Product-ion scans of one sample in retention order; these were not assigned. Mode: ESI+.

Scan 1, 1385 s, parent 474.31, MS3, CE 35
> 155.143	4
> 157.068	13
> 197.172	11
> 233.007	11
> 258.168	5
> 260.248	4
> 261.090	13
> 261.706	4
> 273.032	3
> 275.215	68
> 278.018	5
> 292.312	34
> 303.208	100
> 315.363	20
> 318.236	13
> 320.261	35
> 337.968	3
> 343.231	38
> 356.303	2
> 360.418	4
> 373.418	2
> 398.135	6
> 400.525	15
> 415.306	24
> 417.261	56
> 440.333	6
> 456.397	15
> 457.365	72

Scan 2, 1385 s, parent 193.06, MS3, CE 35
> 136.031	100
> 148.026	12
> 164.981	3

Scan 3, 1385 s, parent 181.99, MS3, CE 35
> 136.020	18
> 165.003	100

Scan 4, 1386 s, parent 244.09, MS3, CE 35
> 129.126	4
> 130.004	22
> 147.062	100
> 226.152	5
> 227.067	95

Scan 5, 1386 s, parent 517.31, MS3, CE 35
> 207.962	7
> 256.887	23
> 285.044	6
> 313.702	16
> 327.218	12
> 352.875	4
> 388.749	7
> 402.651	8
> 440.169	11
> 448.964	16
> 481.446	23
> 482.219	8
> 499.312	100
> 500.345	93

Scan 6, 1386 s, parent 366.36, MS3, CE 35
> 111.899	2
> 114.190	3
> 129.930	3
> 209.122	10
> 211.296	4
> 224.320	3
> 251.203	2
> 251.972	3
> 288.262	10
> 305.253	35
> 306.288	100
> 307.465	8
> 322.381	21
> 331.347	5
> 348.329	50
> 349.357	29

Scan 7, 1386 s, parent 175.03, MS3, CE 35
> 59.866	12
> 72.023	6
> 111.611	6
> 114.948	4
> 115.942	47
> 129.966	12
> 139.816	6
> 157.085	88
> 158.082	100

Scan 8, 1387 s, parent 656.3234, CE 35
> 226.120	7
> 323.211	3
> 355.245	10
> 356.364	2
> 394.241	3
> 422.321	15
> 423.363	5
> 442.275	7
> 443.421	4
> 452.280	5
> 453.337	3
> 460.315	76
> 461.285	23
> 523.329	4
> 524.399	3
> 533.394	3
> 551.363	68
> 552.349	32
> 557.370	100
> 558.406	49
> 620.362	2
> 638.324	27
> 639.398	18
> 640.390	5

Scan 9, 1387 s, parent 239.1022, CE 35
> 182.015	50
> 193.000	100
> 220.938	36

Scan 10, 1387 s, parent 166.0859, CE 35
> 119.980	100
> 148.886	9

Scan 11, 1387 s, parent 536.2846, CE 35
> 157.091	4
> 217.125	6
> 227.114	4
> 233.151	5
> 244.169	74
> 245.187	20
> 261.007	17
> 275.255	34
> 292.276	18
> 296.957	4
> 303.215	41
> 315.095	11
> 320.277	35
> 362.092	7
> 380.299	17
> 389.104	9
> 390.273	8
> 398.237	7
> 399.361	5
> 416.330	10
> 417.420	8
> 435.365	36
> 457.446	14
> 474.372	100
> 475.439	5
> 481.783	4
> 483.995	3
> 492.407	18
> 499.297	15
> 500.321	12
> 501.243	7
> 517.278	23
> 518.387	73
> 519.347	75
> 526.629	10
> 527.530	3

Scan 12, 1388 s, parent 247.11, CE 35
> 69.907	5
> 85.945	2
> 115.933	11
> 120.019	4
> 132.093	5
> 132.953	5
> 146.892	5
> 148.056	6
> 150.038	57
> 153.059	17
> 180.963	3
> 182.887	4
> 187.142	3
> 190.011	6
> 199.083	21
> 201.121	84
> 210.805	14
> 211.851	8
> 217.088	2
> 229.136	100
> 230.102	16
> 231.771	3
> 237.893	26
> 238.791	3
> 240.739	21

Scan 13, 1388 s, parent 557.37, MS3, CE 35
> 195.051	6
> 212.144	5
> 226.011	10
> 229.990	6
> 240.178	14
> 241.187	7
> 258.140	8
> 292.202	3
> 305.323	7
> 310.054	2
> 323.272	22
> 328.134	19
> 338.460	2
> 345.308	47
> 346.182	8
> 355.244	19
> 363.281	7
> 373.247	2
> 424.291	9
> 442.340	2
> 443.271	8
> 452.291	92
> 453.379	13
> 460.262	100
> 461.256	9
> 470.327	29
> 471.397	3
> 488.291	4
> 539.335	59
> 540.492	13

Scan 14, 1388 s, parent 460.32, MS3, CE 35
> 198.266	3
> 226.140	71
> 345.045	2
> 346.178	3
> 355.296	100
> 363.275	7
> 373.225	11
> 424.235	2
> 442.237	45
> 443.357	48

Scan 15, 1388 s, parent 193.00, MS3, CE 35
> 135.968	100
> 148.074	12
> 165.010	4

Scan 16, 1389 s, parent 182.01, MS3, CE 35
> 136.022	17
> 164.974	100

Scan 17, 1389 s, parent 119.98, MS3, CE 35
> 91.020	6
> 92.879	100
> 102.941	81

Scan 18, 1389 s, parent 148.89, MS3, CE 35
> 120.859	11
> 131.020	100

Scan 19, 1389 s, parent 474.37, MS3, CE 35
> 140.054	6
> 155.055	5
> 156.903	9
> 180.009	8
> 216.049	4
> 258.151	6
> 261.188	11
> 275.277	56
> 292.271	24
> 303.172	80
> 304.327	2
> 315.532	6
> 318.272	17
> 320.273	60
> 343.262	38
> 359.359	4
> 368.119	9
> 399.547	5
> 400.492	4
> 417.275	39
> 439.194	2
> 446.473	5
> 456.290	8
> 457.454	100

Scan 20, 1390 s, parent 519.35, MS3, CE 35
> 261.333	5
> 275.177	100
> 303.281	70
> 321.442	6
> 372.211	4
> 400.288	8
> 418.380	6
> 421.640	4
> 457.279	49
> 466.279	3
> 475.577	5
> 501.333	31
> 502.272	8

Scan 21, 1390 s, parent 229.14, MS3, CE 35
> 85.732	9
> 118.252	8
> 137.287	10
> 152.973	17
> 158.038	5
> 183.086	25
> 184.061	10
> 185.961	9
> 186.918	33
> 190.017	13
> 192.013	8
> 200.989	100
> 210.992	60
> 212.098	77
> 222.145	9

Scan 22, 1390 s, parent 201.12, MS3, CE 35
> 86.016	14
> 132.994	6
> 141.090	7
> 152.987	100
> 156.076	11
> 183.121	32
> 184.174	5

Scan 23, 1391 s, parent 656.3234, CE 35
> 226.144	4
> 323.197	3
> 355.318	7
> 394.391	3
> 422.238	14
> 442.234	5
> 443.339	4
> 452.382	6
> 460.259	56
> 523.398	4
> 551.349	64
> 557.335	100
> 620.406	3
> 638.314	24
> 639.334	5

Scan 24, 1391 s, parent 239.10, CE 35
> 182.119	57
> 192.992	100
> 220.951	40

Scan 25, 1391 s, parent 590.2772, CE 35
> 226.126	6
> 227.144	4
> 243.122	5
> 244.114	14
> 261.114	29
> 276.193	3
> 298.216	4
> 315.170	4
> 330.176	10
> 337.915	5
> 354.054	4
> 355.172	26
> 363.325	3
> 372.216	16
> 373.095	9
> 390.147	33
> 426.187	6
> 427.165	8
> 444.163	75
> 462.345	5
> 482.001	4
> 526.292	3
> 528.368	3
> 536.491	3
> 537.260	4
> 538.257	8
> 545.451	6
> 546.317	4
> 554.630	13
> 555.387	36
> 556.419	9
> 571.471	9
> 572.425	61
> 573.352	100
> 580.514	4
> 581.300	4

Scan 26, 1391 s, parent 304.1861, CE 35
> 156.951	3
> 175.068	9
> 185.083	22
> 267.997	2
> 286.165	100

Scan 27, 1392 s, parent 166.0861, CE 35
> 119.962	100
> 148.885	9

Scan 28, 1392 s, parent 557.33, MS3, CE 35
> 195.042	3
> 212.174	4
> 225.971	10
> 230.256	2
> 240.111	10
> 241.069	12
> 258.122	3
> 305.176	12
> 323.229	14
> 327.181	5
> 328.196	22
> 345.178	25
> 355.231	17
> 363.319	6
> 373.256	3
> 424.220	11
> 442.269	5
> 443.415	5
> 452.278	100
> 460.246	81
> 470.378	30
> 495.501	2
> 539.295	54
> 540.591	3

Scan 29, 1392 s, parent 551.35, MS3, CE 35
> 226.166	3
> 305.173	3
> 323.239	16
> 339.292	3
> 340.090	4
> 355.195	9
> 357.280	3
> 389.180	7
> 406.310	6
> 417.112	3
> 419.244	2
> 422.410	2
> 434.252	12
> 435.261	3
> 436.307	7
> 437.234	6
> 452.274	83
> 454.359	15
> 507.443	2
> 516.276	3
> 523.344	100
> 533.298	8
> 534.325	8

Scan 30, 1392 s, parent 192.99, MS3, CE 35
> 136.060	100
> 148.056	12
> 164.975	3

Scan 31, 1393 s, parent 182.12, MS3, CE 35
> 135.946	14
> 164.939	100

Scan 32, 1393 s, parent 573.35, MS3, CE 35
> 173.090	2
> 201.010	8
> 227.065	2
> 312.149	6
> 314.144	5
> 330.196	17
> 331.155	8
> 337.293	11
> 338.164	4
> 355.203	62
> 358.098	3
> 372.641	3
> 373.264	45
> 399.364	6
> 410.262	2
> 424.514	7
> 427.228	8
> 440.331	4
> 441.125	5
> 444.478	7
> 445.309	19
> 462.336	2
> 486.678	2
> 509.608	2
> 518.968	3
> 520.246	3
> 527.452	3
> 537.333	20
> 538.339	21
> 545.366	3
> 554.518	8
> 555.329	100
> 556.314	37
> 564.382	4

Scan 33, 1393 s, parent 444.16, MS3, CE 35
> 129.881	3
> 142.969	3
> 159.045	4
> 173.112	16
> 183.062	5
> 200.996	79
> 209.139	4
> 226.038	45
> 227.051	19
> 244.069	100
> 298.372	7
> 312.319	7
> 315.094	13
> 330.057	14
> 333.848	6
> 380.196	3
> 385.479	3
> 398.279	3
> 399.141	4
> 408.303	2
> 410.314	5
> 416.366	18
> 426.235	71
> 427.197	20

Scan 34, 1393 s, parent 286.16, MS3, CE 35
> 130.102	4
> 173.058	100
> 239.071	2
> 243.180	59
> 267.977	3

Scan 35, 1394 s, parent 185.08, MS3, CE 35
> 85.922	6
> 157.004	100

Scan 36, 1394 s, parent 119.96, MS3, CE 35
> 53.916	7
> 78.859	7
> 93.015	62
> 102.926	100

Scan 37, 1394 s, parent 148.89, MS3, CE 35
> 131.012	100

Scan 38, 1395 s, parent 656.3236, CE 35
> 226.138	5
> 323.251	3
> 355.171	7
> 394.296	3
> 422.357	14
> 442.148	5
> 443.268	3
> 452.410	5
> 460.266	60
> 523.356	5
> 539.328	3
> 551.422	64
> 557.316	100
> 620.430	2
> 638.358	24
> 639.387	4

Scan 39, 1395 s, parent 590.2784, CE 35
> 201.045	4
> 226.010	6
> 243.147	3
> 244.031	9
> 258.182	2
> 261.107	23
> 312.139	2
> 315.153	3
> 330.111	7
> 338.151	2
> 355.219	19
> 372.124	21
> 373.199	8
> 390.179	30
> 426.166	4
> 427.213	5
> 444.248	54
> 445.300	4
> 462.256	5
> 520.240	2
> 527.246	3
> 537.138	10
> 538.244	6
> 545.140	3
> 554.614	5
> 555.279	32
> 556.385	8
> 572.215	47
> 573.274	100
> 581.037	3

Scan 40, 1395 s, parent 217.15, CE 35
> 71.909	100
> 118.026	25
> 171.085	77
> 198.978	81

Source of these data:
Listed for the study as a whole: food metagenome, blank sample
Instrument: LTQ-FT (Thermo Fisher Scientific)
Run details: food: Natto; organism: food metagenome
Title: Untargeted metabolome analysis of foods using LC-MS (1)
